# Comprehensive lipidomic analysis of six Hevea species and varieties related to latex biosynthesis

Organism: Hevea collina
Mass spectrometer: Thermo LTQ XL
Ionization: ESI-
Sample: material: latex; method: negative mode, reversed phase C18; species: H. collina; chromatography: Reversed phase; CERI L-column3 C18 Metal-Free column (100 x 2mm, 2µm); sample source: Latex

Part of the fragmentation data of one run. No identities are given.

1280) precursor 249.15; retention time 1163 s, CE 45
msms = {
    105.91: 7851,
    128.23: 7255,
    132.82: 6469,
    136.70: 6005,
    140.94: 5620,
    155.25: 6855,
    242.35: 8803,
    249.15: 9999
}

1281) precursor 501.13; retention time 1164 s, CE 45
msms = {
    118.32: 2276,
    128.86: 2868,
    148.52: 2507,
    186.90: 2196,
    187.57: 2220,
    192.11: 2079,
    194.66: 2324,
    247.41: 2069,
    327.44: 2252,
    501.13: 9999
}

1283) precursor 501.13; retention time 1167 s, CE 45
msms = {
    107.26: 3630,
    111.56: 3884,
    145.01: 4311,
    150.63: 3606,
    162.47: 4448,
    236.14: 3903,
    252.14: 3469,
    310.71: 4170,
    360.69: 3960,
    501.13: 9999
}

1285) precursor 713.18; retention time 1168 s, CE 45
msms = {
    131.50: 2408,
    148.33: 2329,
    400.15: 2435,
    433.33: 2690,
    452.68: 3022,
    522.23: 3008,
    604.21: 2466,
    669.19: 4934,
    713.18: 9999
}

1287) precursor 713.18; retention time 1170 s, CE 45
msms = {
    137.06: 2981,
    161.29: 2929,
    208.72: 3322,
    215.51: 3554,
    300.88: 3039,
    417.48: 2949,
    454.70: 3149,
    569.80: 3017,
    577.47: 3232,
    713.18: 9999
}

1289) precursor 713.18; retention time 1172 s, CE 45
msms = {
    109.61: 3032,
    169.28: 3149,
    202.45: 3020,
    214.71: 3227,
    317.94: 3064,
    347.83: 3327,
    348.43: 3059,
    429.89: 3596,
    669.20: 4401,
    713.18: 9999
}

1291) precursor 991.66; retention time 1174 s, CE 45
msms = {
    102.08: 9999,
    127.51: 9687,
    199.25: 8603,
    219.87: 8847,
    223.24: 9340,
    272.96: 8700,
    302.84: 8749,
    403.36: 8842,
    596.36: 9730,
    847.43: 8500
}

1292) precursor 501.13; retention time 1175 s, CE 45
msms = {
    128.08: 2293,
    177.72: 2335,
    186.15: 2245,
    200.63: 2663,
    261.81: 2722,
    316.16: 2851,
    415.79: 2313,
    429.70: 2276,
    473.83: 2502,
    501.13: 9999
}

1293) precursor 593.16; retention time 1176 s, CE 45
msms = {
    107.67: 2854,
    121.06: 2766,
    129.69: 3059,
    168.90: 3193,
    241.77: 3037,
    257.12: 2820,
    349.59: 3066,
    374.54: 2951,
    398.13: 2815,
    593.16: 9999
}

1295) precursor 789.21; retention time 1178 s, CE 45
msms = {
    114.18: 1982,
    115.72: 2107,
    143.58: 1825,
    242.13: 1936,
    252.66: 1900,
    352.00: 1826,
    468.49: 2047,
    544.63: 2032,
    636.06: 2079,
    789.21: 9999
}

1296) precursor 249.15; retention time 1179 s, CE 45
msms = {
    109.82: 8373,
    118.24: 8891,
    124.05: 8451,
    124.92: 9355,
    129.50: 8905,
    129.95: 7963,
    130.53: 8661,
    179.32: 8490,
    216.85: 9999,
    233.16: 9467
}

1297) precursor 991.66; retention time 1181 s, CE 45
msms = {
    109.01: 9999,
    134.45: 8622,
    139.33: 9052,
    191.58: 8900,
    232.93: 8993,
    237.51: 8427,
    275.88: 8461,
    343.23: 9047,
    409.82: 8734,
    810.63: 9076
}

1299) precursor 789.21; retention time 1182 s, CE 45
msms = {
    120.21: 2763,
    132.98: 2534,
    182.35: 2367,
    185.80: 2734,
    193.38: 2673,
    201.45: 2326,
    463.78: 2453,
    695.27: 2306,
    776.91: 2663,
    789.21: 9999
}

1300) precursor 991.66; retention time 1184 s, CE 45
msms = {
    168.40: 9452,
    175.66: 8212,
    189.42: 8188,
    192.82: 8603,
    210.01: 8168,
    242.33: 9257,
    396.53: 8012,
    496.02: 8339,
    940.61: 8319,
    977.46: 9999
}

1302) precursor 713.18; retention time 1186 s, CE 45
msms = {
    106.68: 3169,
    134.10: 3755,
    137.61: 4165,
    173.93: 3235,
    267.36: 3347,
    404.82: 3440,
    425.25: 3537,
    514.12: 3554,
    536.68: 4404,
    713.18: 9999
}

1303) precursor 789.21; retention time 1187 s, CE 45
msms = {
    100.44: 2146,
    110.66: 2003,
    119.98: 2319,
    130.20: 2453,
    169.10: 1932,
    259.36: 2026,
    273.19: 2539,
    318.13: 2008,
    754.25: 2115,
    789.21: 9999
}

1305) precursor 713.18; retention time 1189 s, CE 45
msms = {
    120.21: 2993,
    139.64: 2866,
    166.75: 3081,
    230.69: 2920,
    287.53: 3503,
    436.94: 3015,
    445.92: 3259,
    538.71: 3410,
    653.37: 3186,
    713.18: 9999
}

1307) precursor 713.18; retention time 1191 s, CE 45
msms = {
    127.50: 2158,
    144.20: 2499,
    227.58: 1795,
    227.60: 1804,
    256.16: 2116,
    484.26: 2387,
    601.31: 2489,
    669.19: 3313,
    713.18: 9999
}

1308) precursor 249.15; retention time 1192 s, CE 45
msms = {
    110.97: 9760,
    113.36: 8402,
    146.76: 8734,
    154.62: 9999,
    246.54: 9135
}

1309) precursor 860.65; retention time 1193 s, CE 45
msms = {
    104.41: 9135,
    142.33: 7978,
    154.27: 8227,
    193.61: 7934,
    261.03: 9999,
    261.41: 7597,
    301.81: 8925,
    411.52: 8339,
    425.99: 7778,
    504.82: 7568
}

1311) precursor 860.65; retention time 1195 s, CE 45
msms = {
    121.11: 8046,
    146.60: 8207,
    238.88: 8334,
    247.44: 9467,
    261.79: 8603,
    396.04: 8056,
    455.78: 8095,
    469.51: 8417,
    470.50: 9999,
    814.62: 9179
}

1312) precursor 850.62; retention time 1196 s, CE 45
msms = {
    112.99: 7548,
    114.43: 7187,
    126.65: 7348,
    204.73: 7148,
    285.25: 6723,
    334.49: 7245,
    394.36: 7968,
    407.82: 7201,
    632.43: 7284,
    850.62: 9999
}

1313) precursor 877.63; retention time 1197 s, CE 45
msms = {
    132.24: 9081,
    133.16: 8866,
    135.05: 7870,
    156.78: 9848,
    213.73: 9594,
    252.33: 7280,
    459.98: 7695,
    504.94: 7489,
    523.06: 8310,
    767.70: 9999
}

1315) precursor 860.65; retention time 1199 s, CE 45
msms = {
    116.08: 7319,
    150.49: 7636,
    161.21: 7665,
    200.74: 8222,
    208.05: 8212,
    290.46: 7616,
    378.64: 7787,
    383.65: 7646,
    401.37: 7577,
    814.63: 9999
}

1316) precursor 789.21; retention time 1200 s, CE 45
msms = {
    150.05: 1888,
    211.06: 1610,
    238.87: 1787,
    302.91: 2030,
    323.33: 1659,
    373.76: 1666,
    381.10: 1821,
    572.97: 1620,
    733.16: 1949,
    789.21: 9999
}

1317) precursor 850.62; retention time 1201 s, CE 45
msms = {
    126.88: 7079,
    129.83: 9008,
    130.94: 7538,
    230.89: 7338,
    285.11: 8593,
    302.75: 7138,
    356.65: 8788,
    414.07: 9999,
    693.42: 7133,
    762.73: 7802
}

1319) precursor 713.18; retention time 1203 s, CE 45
msms = {
    100.79: 2184,
    134.41: 2243,
    141.79: 2265,
    238.22: 2395,
    432.20: 2252,
    460.44: 2329,
    502.48: 2257,
    542.66: 2156,
    669.19: 4431,
    713.18: 9999
}

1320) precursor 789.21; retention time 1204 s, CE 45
msms = {
    123.87: 1723,
    139.78: 1811,
    161.61: 2051,
    162.14: 1844,
    266.73: 1704,
    300.94: 1927,
    328.01: 1950,
    331.20: 2019,
    563.25: 1709,
    789.21: 9999
}

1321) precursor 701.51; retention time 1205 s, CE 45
msms = {
    120.05: 7406,
    137.43: 7865,
    179.38: 8236,
    208.58: 7621,
    445.98: 9774,
    481.56: 9477,
    552.52: 8603,
    601.04: 9682,
    607.44: 9999,
    701.52: 8290
}

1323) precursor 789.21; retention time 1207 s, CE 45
msms = {
    111.16: 1611,
    111.24: 1656,
    116.74: 1623,
    117.63: 1644,
    186.60: 1925,
    241.95: 1867,
    263.36: 1673,
    333.32: 1778,
    357.83: 1675,
    789.21: 9999
}

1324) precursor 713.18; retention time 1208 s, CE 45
msms = {
    113.27: 2502,
    115.95: 2688,
    147.22: 2937,
    365.89: 2917,
    380.26: 2510,
    541.08: 2514,
    589.85: 3513,
    596.63: 2734,
    670.20: 2895,
    713.18: 9999
}

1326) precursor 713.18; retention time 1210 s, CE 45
msms = {
    111.70: 1888,
    118.62: 1982,
    120.58: 1932,
    140.85: 1964,
    239.07: 1908,
    267.91: 2390,
    333.17: 1925,
    669.19: 3571,
    712.93: 2068,
    713.18: 9999
}

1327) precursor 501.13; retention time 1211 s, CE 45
msms = {
    104.60: 5009,
    119.57: 5063,
    119.58: 4836,
    178.33: 4985,
    229.24: 5146,
    251.56: 4709,
    263.09: 4963,
    326.25: 5122,
    342.85: 4965,
    501.13: 9999
}

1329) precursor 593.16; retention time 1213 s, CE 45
msms = {
    147.34: 3803,
    188.63: 3903,
    220.49: 3706,
    302.81: 4277,
    306.96: 4182,
    332.35: 3923,
    384.58: 3645,
    548.29: 4216,
    570.32: 4179,
    593.16: 9999
}

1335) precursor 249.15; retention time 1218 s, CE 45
msms = {
    109.83: 4165,
    139.05: 4043,
    141.68: 4189,
    153.10: 4902,
    172.88: 4653,
    179.23: 3835,
    220.97: 3979,
    224.93: 4243,
    249.15: 9999
}

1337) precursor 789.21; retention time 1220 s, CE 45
msms = {
    151.20: 1799,
    209.44: 1688,
    238.31: 2104,
    288.64: 1597,
    325.24: 1710,
    332.25: 1643,
    379.79: 1658,
    404.90: 1903,
    587.66: 2093,
    789.21: 9999
}

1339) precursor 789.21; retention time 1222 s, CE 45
msms = {
    139.44: 1843,
    161.81: 2118,
    167.07: 1883,
    167.09: 2440,
    197.82: 1861,
    359.72: 2096,
    557.11: 1786,
    591.80: 1814,
    707.95: 1850,
    789.21: 9999
}

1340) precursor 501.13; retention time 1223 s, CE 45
msms = {
    120.95: 3340,
    140.84: 3957,
    222.19: 4521,
    273.07: 3396,
    326.88: 3364,
    399.23: 3974,
    431.83: 3191,
    438.33: 3913,
    492.22: 3896,
    501.13: 9999
}

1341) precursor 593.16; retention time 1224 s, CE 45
msms = {
    105.30: 3755,
    113.64: 3774,
    173.22: 3701,
    173.94: 3503,
    213.76: 3603,
    220.04: 3593,
    276.41: 3613,
    278.60: 4253,
    347.41: 4143,
    593.16: 9999
}

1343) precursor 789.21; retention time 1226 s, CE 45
msms = {
    102.35: 2058,
    104.74: 1861,
    114.72: 2013,
    147.97: 1739,
    202.47: 2020,
    235.02: 2075,
    258.72: 1716,
    390.37: 1961,
    496.22: 1854,
    789.21: 9999
}

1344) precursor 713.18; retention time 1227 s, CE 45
msms = {
    130.22: 2396,
    187.26: 2387,
    197.33: 2403,
    257.35: 2114,
    333.39: 2573,
    400.25: 2355,
    501.06: 2712,
    584.95: 2157,
    673.66: 2097,
    713.18: 9999
}

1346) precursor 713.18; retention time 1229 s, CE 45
msms = {
    114.17: 2690,
    132.47: 2536,
    171.25: 2883,
    189.36: 2394,
    218.53: 2486,
    235.74: 2541,
    377.80: 2639,
    406.42: 2888,
    669.19: 3740,
    713.18: 9999
}

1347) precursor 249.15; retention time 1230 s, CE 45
msms = {
    103.94: 8998,
    128.65: 8080,
    148.19: 8866,
    183.46: 8803,
    199.36: 8564,
    212.80: 8119,
    213.44: 9999
}

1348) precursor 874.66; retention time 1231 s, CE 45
msms = {
    103.58: 8349,
    106.87: 8793,
    108.06: 7856,
    139.37: 7402,
    166.09: 8847,
    189.41: 8974,
    196.10: 7568,
    208.18: 8759,
    408.60: 8822,
    578.95: 9999
}

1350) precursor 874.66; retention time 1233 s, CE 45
msms = {
    105.44: 9276,
    157.05: 8319,
    220.46: 8871,
    226.90: 8861,
    259.11: 8525,
    352.58: 7660,
    384.59: 9189,
    413.75: 7821,
    787.75: 7631,
    828.67: 9999
}

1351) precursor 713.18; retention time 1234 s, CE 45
msms = {
    114.80: 2302,
    125.48: 2303,
    200.64: 2195,
    204.97: 2423,
    320.85: 2298,
    418.76: 2314,
    459.81: 2510,
    651.13: 2441,
    669.19: 6850,
    713.18: 9999
}

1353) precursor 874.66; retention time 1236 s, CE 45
msms = {
    110.70: 8339,
    164.39: 9272,
    169.64: 9208,
    185.61: 9584,
    321.78: 8974,
    352.85: 9398,
    434.98: 8295,
    435.90: 9701,
    591.26: 9999,
    653.70: 8964
}

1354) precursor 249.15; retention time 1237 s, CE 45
msms = {
    102.13: 7695,
    106.81: 9862,
    114.22: 8173,
    118.10: 8310,
    126.52: 7558,
    167.06: 7792,
    174.58: 9999,
    201.52: 7563,
    214.36: 7900
}

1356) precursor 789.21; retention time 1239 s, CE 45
msms = {
    110.97: 1359,
    153.30: 1634,
    154.53: 1384,
    184.07: 1438,
    190.88: 1369,
    269.96: 1620,
    310.85: 1434,
    443.24: 1328,
    755.25: 1485,
    789.21: 9999
}

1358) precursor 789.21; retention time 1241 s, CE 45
msms = {
    120.27: 1659,
    130.34: 1705,
    137.59: 1977,
    138.74: 1649,
    154.42: 1609,
    511.95: 1721,
    658.62: 1732,
    659.09: 1582,
    719.72: 2060,
    789.21: 9999
}

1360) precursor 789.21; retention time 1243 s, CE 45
msms = {
    105.63: 1557,
    110.59: 1348,
    127.72: 1522,
    177.39: 1518,
    211.56: 1448,
    236.87: 1494,
    237.87: 1455,
    313.72: 1439,
    357.89: 1351,
    789.21: 9999
}

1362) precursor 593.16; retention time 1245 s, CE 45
msms = {
    141.96: 3288,
    156.73: 3540,
    172.40: 3344,
    174.22: 3269,
    184.04: 3366,
    212.32: 4030,
    284.18: 4045,
    316.67: 3532,
    425.42: 3249,
    593.16: 9999
}

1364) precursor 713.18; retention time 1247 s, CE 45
msms = {
    129.95: 2048,
    146.05: 2154,
    169.11: 2066,
    224.33: 2066,
    295.32: 2116,
    376.39: 2053,
    537.67: 2301,
    612.16: 2071,
    669.19: 3322,
    713.18: 9999
}

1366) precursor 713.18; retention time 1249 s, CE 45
msms = {
    117.32: 3042,
    125.43: 3325,
    132.85: 2978,
    144.60: 3078,
    202.49: 3508,
    292.60: 3017,
    457.69: 3347,
    567.61: 3117,
    669.20: 9467,
    713.18: 9999
}

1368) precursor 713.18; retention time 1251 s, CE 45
msms = {
    131.67: 2507,
    155.50: 2215,
    204.46: 2206,
    207.32: 2278,
    218.48: 2304,
    371.82: 2414,
    410.30: 2318,
    609.71: 2267,
    669.20: 4553,
    713.18: 9999
}

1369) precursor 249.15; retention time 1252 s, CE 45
msms = {
    101.29: 2846,
    106.02: 3010,
    113.64: 3064,
    114.66: 3252,
    130.45: 2910,
    131.81: 2812,
    165.20: 3440,
    222.90: 2922,
    230.05: 2783,
    249.15: 9999
}

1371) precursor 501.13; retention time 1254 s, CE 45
msms = {
    119.91: 2697,
    158.07: 2746,
    187.16: 2614,
    193.73: 2883,
    324.82: 2566,
    352.80: 2810,
    353.15: 2502,
    444.19: 2522,
    444.23: 2566,
    501.13: 9999
}

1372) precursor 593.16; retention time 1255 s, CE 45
msms = {
    103.60: 1976,
    123.16: 2324,
    123.41: 2143,
    136.12: 1996,
    142.48: 2367,
    379.38: 1946,
    468.80: 1985,
    574.35: 1853,
    582.15: 1915,
    593.16: 9999
}

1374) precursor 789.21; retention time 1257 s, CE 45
msms = {
    103.58: 1621,
    104.41: 1654,
    108.08: 1589,
    125.67: 1654,
    166.65: 1664,
    208.45: 1572,
    259.09: 1595,
    296.82: 1647,
    359.50: 1651,
    789.21: 9999
}

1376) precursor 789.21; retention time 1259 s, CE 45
msms = {
    141.07: 1732,
    154.42: 1660,
    155.02: 1781,
    159.98: 1691,
    258.88: 1682,
    311.50: 1717,
    321.02: 1764,
    356.61: 1752,
    439.09: 1805,
    789.21: 9999
}

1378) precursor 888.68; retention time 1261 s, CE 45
msms = {
    102.37: 3059,
    105.74: 3574,
    141.07: 3296,
    146.40: 3625,
    251.48: 3278,
    267.10: 3684,
    272.63: 3239,
    549.37: 3623,
    654.07: 3288,
    842.68: 9999
}

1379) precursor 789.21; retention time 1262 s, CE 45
msms = {
    138.50: 1251,
    163.56: 1233,
    172.64: 1313,
    192.66: 1366,
    392.51: 1252,
    401.96: 1400,
    429.77: 1391,
    627.65: 1306,
    764.00: 1260,
    789.21: 9999
}

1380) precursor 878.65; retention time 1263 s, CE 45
msms = {
    126.66: 2009,
    132.73: 2254,
    151.82: 2500,
    181.08: 2158,
    222.38: 2435,
    350.85: 2317,
    386.88: 2065,
    603.86: 2023,
    842.68: 3576,
    878.65: 9999
}

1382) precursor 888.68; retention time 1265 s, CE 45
msms = {
    102.97: 3242,
    108.18: 2488,
    151.05: 3640,
    157.60: 2776,
    353.36: 2481,
    489.16: 2593,
    503.77: 2763,
    637.59: 2646,
    698.21: 2715,
    842.67: 9999
}

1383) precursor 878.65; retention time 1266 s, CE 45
msms = {
    103.99: 1937,
    191.12: 2135,
    198.20: 2252,
    278.47: 1958,
    516.18: 2274,
    563.68: 2097,
    724.08: 1960,
    842.67: 2179,
    843.70: 2367,
    878.65: 9999
}

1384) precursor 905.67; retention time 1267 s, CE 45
msms = {
    107.32: 3259,
    110.93: 3061,
    120.09: 3603,
    204.19: 3308,
    213.31: 3061,
    292.01: 3537,
    550.89: 3371,
    679.22: 3149,
    819.77: 3259,
    905.68: 9999
}

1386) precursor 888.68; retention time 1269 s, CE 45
msms = {
    104.48: 1822,
    109.74: 1780,
    144.47: 2057,
    194.29: 1905,
    364.41: 1985,
    374.14: 1838,
    432.33: 1976,
    528.68: 2187,
    842.67: 9999,
    850.77: 2108
}

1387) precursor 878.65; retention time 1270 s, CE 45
msms = {
    138.47: 3486,
    227.33: 3667,
    233.90: 3991,
    273.42: 3474,
    298.86: 5000,
    336.84: 3693,
    418.55: 3396,
    728.43: 3855,
    842.68: 5165,
    878.65: 9999
}

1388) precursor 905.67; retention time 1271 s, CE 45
msms = {
    104.46: 6586,
    128.65: 7099,
    192.69: 6576,
    222.16: 6074,
    238.43: 6201,
    262.81: 6186,
    526.83: 6069,
    556.00: 7216,
    622.59: 6508,
    905.67: 9999
}

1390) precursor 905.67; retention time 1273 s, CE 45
msms = {
    100.14: 7773,
    103.46: 7153,
    127.73: 8754,
    159.81: 6933,
    165.07: 7104,
    458.38: 7748,
    601.40: 7997,
    642.97: 9179,
    698.36: 8910,
    905.67: 9999
}

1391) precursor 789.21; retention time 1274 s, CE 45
msms = {
    202.78: 1605,
    234.45: 1478,
    278.93: 1852,
    321.61: 1537,
    487.35: 1448,
    555.04: 1485,
    727.39: 1522,
    746.07: 1548,
    775.18: 1461,
    789.21: 9999
}

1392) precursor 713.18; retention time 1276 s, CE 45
msms = {
    127.14: 1913,
    135.45: 1997,
    141.16: 2032,
    179.95: 1913,
    254.15: 1935,
    480.45: 2193,
    631.29: 1922,
    634.93: 1942,
    654.07: 2004,
    713.18: 9999
}

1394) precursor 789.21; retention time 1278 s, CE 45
msms = {
    115.60: 1345,
    118.87: 1395,
    153.17: 1319,
    207.35: 1295,
    224.61: 1363,
    475.16: 1369,
    476.59: 1385,
    607.38: 1333,
    771.89: 1492,
    789.21: 9999
}

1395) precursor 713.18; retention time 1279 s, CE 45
msms = {
    103.01: 2815,
    122.12: 2571,
    137.08: 2903,
    140.20: 2812,
    167.68: 2654,
    169.76: 2607,
    209.72: 2654,
    307.56: 2739,
    670.19: 4033,
    713.18: 9999
}

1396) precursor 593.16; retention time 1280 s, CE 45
msms = {
    103.95: 4301,
    136.58: 4523,
    143.86: 4113,
    177.80: 3906,
    373.20: 5136,
    430.52: 3938,
    445.69: 4018,
    451.74: 4494,
    545.03: 4233,
    593.16: 9999
}

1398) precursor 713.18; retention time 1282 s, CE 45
msms = {
    117.38: 2737,
    129.41: 2430,
    160.30: 2347,
    163.45: 2729,
    316.31: 2539,
    368.99: 2778,
    444.76: 3095,
    669.19: 6342,
    670.19: 2739,
    713.18: 9999
}

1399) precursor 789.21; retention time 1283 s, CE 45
msms = {
    143.76: 1549,
    153.55: 1445,
    169.99: 1329,
    207.35: 1572,
    209.01: 1446,
    237.74: 1677,
    332.61: 1350,
    338.76: 1360,
    528.20: 1329,
    789.21: 9999
}

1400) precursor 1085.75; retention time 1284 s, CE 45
msms = {
    111.56: 8852,
    160.34: 9398,
    168.38: 8388,
    226.12: 8193,
    243.20: 8285,
    462.50: 9999,
    491.39: 7743,
    771.11: 8173
}

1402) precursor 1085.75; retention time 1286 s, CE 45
msms = {
    133.80: 8993,
    139.40: 8354,
    146.29: 9486,
    148.12: 8686,
    185.58: 9667,
    204.91: 8871,
    645.85: 8822,
    770.43: 8568,
    898.75: 9667,
    1030.10: 9999
}

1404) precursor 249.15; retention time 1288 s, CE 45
msms = {
    100.73: 8329,
    109.31: 7704,
    117.81: 7597,
    129.56: 8212,
    157.88: 9999,
    176.53: 9140,
    179.87: 7646,
    186.83: 8598,
    188.88: 8598
}

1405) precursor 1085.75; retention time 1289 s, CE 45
msms = {
    109.52: 7680,
    186.70: 7870,
    188.75: 7753,
    229.00: 8271,
    238.65: 8022,
    301.74: 8266,
    304.71: 9999,
    469.50: 8300,
    481.87: 8471,
    1028.63: 7914
}

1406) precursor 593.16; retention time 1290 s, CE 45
msms = {
    112.56: 3086,
    123.05: 2812,
    131.80: 3347,
    142.39: 2798,
    177.26: 3393,
    233.25: 2737,
    245.41: 2856,
    307.86: 3769,
    587.90: 2966,
    593.16: 9999
}

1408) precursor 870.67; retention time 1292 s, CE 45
msms = {
    118.81: 5561,
    143.79: 5600,
    170.81: 5703,
    350.20: 6103,
    363.28: 8359,
    401.12: 7035,
    461.52: 7070,
    493.41: 6450,
    505.12: 7773,
    824.67: 9999
}

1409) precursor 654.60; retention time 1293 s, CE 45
msms = {
    104.11: 1593,
    106.18: 1727,
    107.08: 1670,
    110.42: 1582,
    124.91: 1733,
    225.66: 1820,
    241.51: 1667,
    308.32: 1902,
    615.70: 1843,
    654.60: 9999
}

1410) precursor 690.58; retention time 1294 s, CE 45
msms = {
    110.43: 6728,
    115.74: 7514,
    210.49: 7260,
    275.14: 6874,
    324.56: 7109,
    331.80: 8241,
    365.63: 7182,
    368.09: 6625,
    594.08: 7192,
    654.61: 9999
}

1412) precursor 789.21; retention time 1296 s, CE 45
msms = {
    120.63: 1395,
    125.85: 1350,
    179.71: 1533,
    251.94: 1367,
    301.01: 1427,
    309.12: 1422,
    393.41: 1368,
    486.23: 1352,
    714.15: 1380,
    789.21: 9999
}

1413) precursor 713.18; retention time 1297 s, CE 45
msms = {
    119.85: 2159,
    135.86: 2031,
    137.50: 2182,
    197.10: 2065,
    312.80: 2344,
    326.42: 2192,
    342.02: 2749,
    574.65: 2112,
    577.31: 2189,
    713.18: 9999
}

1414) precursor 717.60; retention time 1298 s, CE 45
msms = {
    116.77: 8627,
    135.03: 8393,
    152.39: 8373,
    187.94: 8622,
    216.98: 9999,
    244.00: 8485,
    348.42: 8940,
    384.03: 9462,
    498.25: 9706,
    593.88: 8525
}

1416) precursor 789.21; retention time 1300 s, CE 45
msms = {
    128.87: 1182,
    132.78: 1093,
    140.78: 1186,
    142.77: 1070,
    144.20: 1332,
    168.58: 1082,
    242.15: 1194,
    312.81: 1189,
    342.01: 1318,
    789.21: 9999
}

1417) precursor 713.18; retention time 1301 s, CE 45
msms = {
    110.33: 2390,
    187.12: 2035,
    246.81: 2151,
    256.95: 2210,
    257.98: 2014,
    302.49: 2069,
    599.06: 2093,
    666.61: 2688,
    700.05: 2356,
    713.18: 9999
}

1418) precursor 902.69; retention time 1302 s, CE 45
msms = {
    106.60: 9472,
    139.96: 8988,
    146.13: 9203,
    147.96: 9379,
    262.27: 9652,
    324.91: 8871,
    466.02: 9037,
    482.22: 9032,
    631.09: 9999,
    635.30: 9550
}

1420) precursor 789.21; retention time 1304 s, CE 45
msms = {
    126.76: 1091,
    140.87: 1230,
    147.98: 1229,
    283.85: 1031,
    306.38: 1030,
    326.62: 1368,
    350.47: 1003,
    368.35: 1035,
    536.37: 1096,
    789.21: 9999
}

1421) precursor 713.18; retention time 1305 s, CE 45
msms = {
    104.27: 2312,
    127.99: 2380,
    128.95: 2573,
    164.29: 2488,
    182.77: 2247,
    234.60: 2822,
    483.84: 2480,
    565.40: 2475,
    669.20: 4419,
    713.18: 9999
}

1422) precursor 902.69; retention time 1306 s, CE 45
msms = {
    111.91: 9599,
    141.99: 9999,
    152.78: 9091,
    169.98: 8734,
    203.35: 9267,
    270.28: 8637,
    407.09: 8505,
    475.83: 9540,
    646.95: 9677,
    696.69: 9169
}

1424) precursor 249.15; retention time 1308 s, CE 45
msms = {
    100.22: 6699,
    106.92: 5722,
    107.57: 5688,
    121.93: 5707,
    169.90: 5532,
    173.60: 5712,
    203.27: 5473,
    213.92: 5571,
    240.11: 6049,
    249.15: 9999
}

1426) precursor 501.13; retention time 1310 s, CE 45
msms = {
    105.21: 2531,
    108.32: 2727,
    111.05: 2198,
    125.35: 2317,
    246.47: 2352,
    432.65: 2746,
    501.13: 9999
}

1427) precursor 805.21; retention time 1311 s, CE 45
msms = {
    133.61: 8212,
    167.41: 7992,
    181.61: 8539,
    238.08: 8573,
    409.68: 8900,
    412.51: 8319,
    421.75: 9999,
    440.15: 7651,
    514.41: 8900,
    797.35: 8588
}

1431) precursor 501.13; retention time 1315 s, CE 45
msms = {
    150.18: 2286,
    198.61: 2295,
    202.86: 2680,
    245.21: 2372,
    271.01: 2394,
    274.44: 2250,
    341.16: 2883,
    378.80: 2676,
    414.91: 2309,
    501.13: 9999
}

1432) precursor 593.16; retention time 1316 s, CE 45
msms = {
    112.86: 1958,
    115.05: 1954,
    150.25: 1980,
    175.43: 1776,
    211.22: 1817,
    215.00: 2849,
    333.42: 1841,
    502.07: 1842,
    560.75: 1826,
    593.16: 9999
}

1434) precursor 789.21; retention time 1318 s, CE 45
msms = {
    132.62: 1280,
    162.82: 1278,
    204.17: 1540,
    224.07: 1341,
    230.75: 1509,
    252.86: 1361,
    264.76: 1359,
    265.74: 1611,
    399.43: 1385,
    789.21: 9999
}
